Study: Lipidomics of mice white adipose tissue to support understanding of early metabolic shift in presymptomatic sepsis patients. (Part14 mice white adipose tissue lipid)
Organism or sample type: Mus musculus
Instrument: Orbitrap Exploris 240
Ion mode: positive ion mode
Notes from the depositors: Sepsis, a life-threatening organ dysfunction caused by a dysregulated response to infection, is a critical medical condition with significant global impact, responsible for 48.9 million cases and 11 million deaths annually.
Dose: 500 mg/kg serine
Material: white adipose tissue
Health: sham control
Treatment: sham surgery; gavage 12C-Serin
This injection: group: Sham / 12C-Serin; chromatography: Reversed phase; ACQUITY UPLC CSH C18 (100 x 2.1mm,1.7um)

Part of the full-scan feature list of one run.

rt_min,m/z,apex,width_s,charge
2.02,315.093,1.7e6,4,1
2.02,375.095,1.7e6,4,1
2.02,561.130,1.6e6,3,1
2.03,519.139,1.6e7,4,1
2.03,223.064,6.9e6,5,-
2.03,596.223,5.0e6,5,-
2.03,299.062,1.9e6,5,1
2.03,225.043,1.8e6,5,-
2.04,582.207,3.1e7,5,1
2.04,445.120,2.5e6,5,-
2.04,568.191,1.8e6,5,1
2.05,202.078,4.3e6,5,1
2.06,518.368,3.1e6,3,1
2.06,574.431,2.6e6,5,1
2.06,546.400,1.5e6,3,1
2.07,284.331,1.0e7,5,1
2.16,742.637,1.5e6,3,1
2.19,686.574,1.4e7,6,1
2.19,691.530,1.2e7,6,1
2.19,353.266,9.7e6,3,1
2.19,745.514,7.8e6,4,1
2.19,415.237,4.7e6,5,1
2.19,515.396,4.0e6,3,2
2.19,707.503,3.2e6,6,1
2.19,685.578,3.1e6,6,-
2.19,690.533,3.0e6,7,-
2.19,713.511,2.7e6,3,1
2.19,313.274,2.4e6,5,1
2.19,714.473,1.8e6,4,1
2.25,371.101,1.1e7,5,1
2.25,355.070,1.7e6,4,1
2.25,714.605,1.7e6,3,1
2.26,440.410,1.3e8,4,1
2.26,742.636,1.5e6,4,1
2.27,202.078,1.6e6,8,-
2.37,424.415,1.7e6,4,1
2.47,431.384,1.5e6,3,1
2.68,410.399,1.6e6,5,1
2.95,628.195,4.1e8,5,1
2.95,371.101,3.8e7,5,1
2.95,223.064,2.8e7,5,-
2.95,656.226,2.6e7,5,1
2.95,611.168,1.9e7,5,1
2.95,445.120,1.2e7,5,1
2.95,202.078,7.9e6,5,1
2.95,649.124,6.7e6,5,1
2.95,670.242,5.7e6,5,1
2.95,355.070,5.4e6,5,1
2.95,684.257,1.9e6,3,1
2.95,241.074,1.8e6,3,-
2.95,225.043,1.8e6,4,-
2.96,593.158,9.4e6,5,1
2.96,224.062,3.7e6,5,-
2.96,633.150,3.0e6,5,1
2.96,225.061,2.9e6,5,-
2.96,203.086,1.8e6,5,-
2.97,389.112,2.3e6,5,1
3.04,747.592,4.3e6,3,1
3.05,763.566,1.4e6,3,1
3.16,741.640,2.9e6,5,-
3.17,381.298,2.3e7,4,1
3.17,747.592,1.4e7,5,1
3.17,742.637,1.3e7,5,1
3.17,801.576,7.9e6,4,1
3.17,557.443,5.6e6,3,2
3.17,739.606,4.0e6,4,1
3.17,763.566,3.6e6,5,1
3.17,443.268,3.6e6,6,1
3.17,746.595,3.4e6,5,-
3.17,359.316,2.6e6,5,1
3.17,769.574,2.5e6,5,1
3.17,770.535,2.4e6,4,1
3.17,341.305,2.2e6,5,1
3.17,736.597,2.0e6,3,2
3.17,791.548,1.7e6,3,1
3.17,818.566,1.5e6,3,1
3.22,614.143,1.9e6,4,1
3.25,445.120,1.6e7,3,1
3.25,522.204,1.3e7,3,1
3.28,468.441,6.8e7,4,1
3.28,554.176,2.3e6,4,1
3.28,519.139,1.5e6,4,1
3.35,371.316,9.2e6,3,1
3.35,393.298,3.4e6,4,1
3.35,444.405,1.9e6,4,1
3.35,259.190,1.6e6,3,1
3.45,371.101,3.3e6,4,1
3.45,478.178,2.6e6,4,1
3.46,723.588,5.7e6,4,1
3.46,362.298,5.1e6,4,2
3.48,630.171,1.5e6,3,1
3.58,546.407,2.2e6,3,1
3.59,538.145,1.5e7,4,1
3.59,521.118,1.3e7,4,1
3.59,368.425,1.9e6,5,1
3.64,723.588,5.6e6,4,1
3.64,362.298,2.7e6,4,2
3.71,504.360,5.9e6,3,1
3.72,532.391,2.0e7,4,1
3.72,459.302,5.3e6,3,1
3.72,476.329,4.8e6,4,1
3.72,518.376,2.5e6,3,1
3.74,540.426,1.9e7,4,1
3.76,355.070,2.6e6,5,1
3.76,297.082,1.8e6,5,-
3.76,299.062,1.7e6,4,-
3.77,702.213,6.2e8,4,1
3.77,730.245,2.6e7,4,1
3.77,202.078,1.4e7,4,1
3.77,758.276,1.2e7,4,1
3.77,667.177,9.4e6,4,1
3.77,445.120,8.8e6,4,1
3.77,723.142,7.7e6,4,1
3.77,744.262,7.3e6,4,1
3.77,371.101,6.3e6,4,1
3.77,685.187,6.2e6,4,-
3.77,686.188,4.5e6,4,1
3.77,203.086,3.9e6,3,-
3.77,223.064,3.6e6,4,-
3.77,315.093,3.3e6,4,1
3.77,707.169,3.0e6,4,1
3.77,429.088,1.9e6,4,-
3.77,704.293,1.8e6,3,-
3.78,593.158,3.8e6,4,1
3.80,628.194,2.3e6,5,1
3.87,572.422,1.6e6,6,1
3.96,338.342,3.1e6,4,1
3.97,340.394,2.5e6,5,1
3.97,688.162,1.5e6,5,1
4.01,410.318,7.4e6,4,1
4.01,432.300,1.6e6,5,1
4.15,667.177,1.6e6,5,1
4.18,596.223,3.6e7,4,1
4.18,519.139,5.5e6,4,1
4.18,503.887,3.5e6,5,2
4.38,762.180,4.6e6,7,1
4.39,726.530,1.5e6,4,1
4.49,552.197,5.7e6,5,1
4.51,424.333,3.2e6,5,1
4.53,801.552,1.0e7,5,1
4.54,822.482,6.1e6,5,1
4.54,829.584,4.9e6,5,1
4.54,843.602,1.6e6,5,1
4.57,751.620,2.4e6,5,1
4.57,376.313,2.3e6,5,2
4.59,612.164,2.1e7,4,1
4.61,554.442,4.1e6,5,1
4.76,552.196,3.1e6,4,1
4.78,790.247,1.5e6,5,1
4.79,776.232,4.9e8,5,1
4.79,741.195,5.6e6,5,1
4.79,797.161,5.3e6,5,1
4.79,781.187,2.6e6,3,1
4.79,371.101,1.9e6,5,1
4.79,299.062,1.9e6,5,-
4.79,445.120,1.6e6,7,1
4.80,804.264,2.2e7,5,1
4.80,832.295,1.3e7,4,1
4.80,202.078,1.0e7,3,1
4.80,818.281,5.0e6,5,-
4.80,819.283,4.3e6,5,1
4.80,203.086,2.7e6,5,-
4.80,355.070,1.9e6,5,1
4.84,670.468,9.0e6,5,1
4.84,698.499,1.5e6,5,1
4.85,726.530,1.2e7,5,1
4.88,751.620,2.5e6,5,1
4.95,762.180,8.6e6,5,1
5.04,568.457,7.1e6,5,1
5.33,762.180,6.3e6,5,1
5.33,790.212,1.7e6,5,1
5.44,698.274,1.6e6,5,1
5.46,670.242,4.1e7,5,1
5.79,686.182,1.2e7,5,1
5.92,626.216,7.1e6,5,1
6.04,756.554,2.9e6,12,1
6.15,806.569,1.7e6,8,1
6.20,850.251,3.0e8,6,1
6.20,906.314,8.2e6,6,1
6.20,202.078,7.8e6,6,1
6.20,871.180,3.1e6,6,1
6.20,203.086,1.6e6,5,-
6.20,355.070,1.4e6,6,1
6.21,878.283,1.3e7,7,1
6.21,892.300,3.8e6,7,1
6.21,815.214,2.4e6,5,1
6.29,582.473,1.5e6,5,1
6.30,626.216,1.7e6,7,1
6.34,730.245,2.6e6,5,1
6.36,702.214,5.3e6,7,1
6.41,782.569,7.6e6,8,1
6.41,754.562,7.5e6,7,1
6.41,698.499,5.7e6,7,1
6.47,714.507,1.6e6,7,1
6.59,730.245,9.5e6,7,1
6.60,744.260,2.8e6,7,1
6.60,707.169,2.7e6,7,1
6.60,723.143,2.6e6,7,1
6.60,667.177,1.7e6,7,1
6.61,702.214,1.9e7,7,1
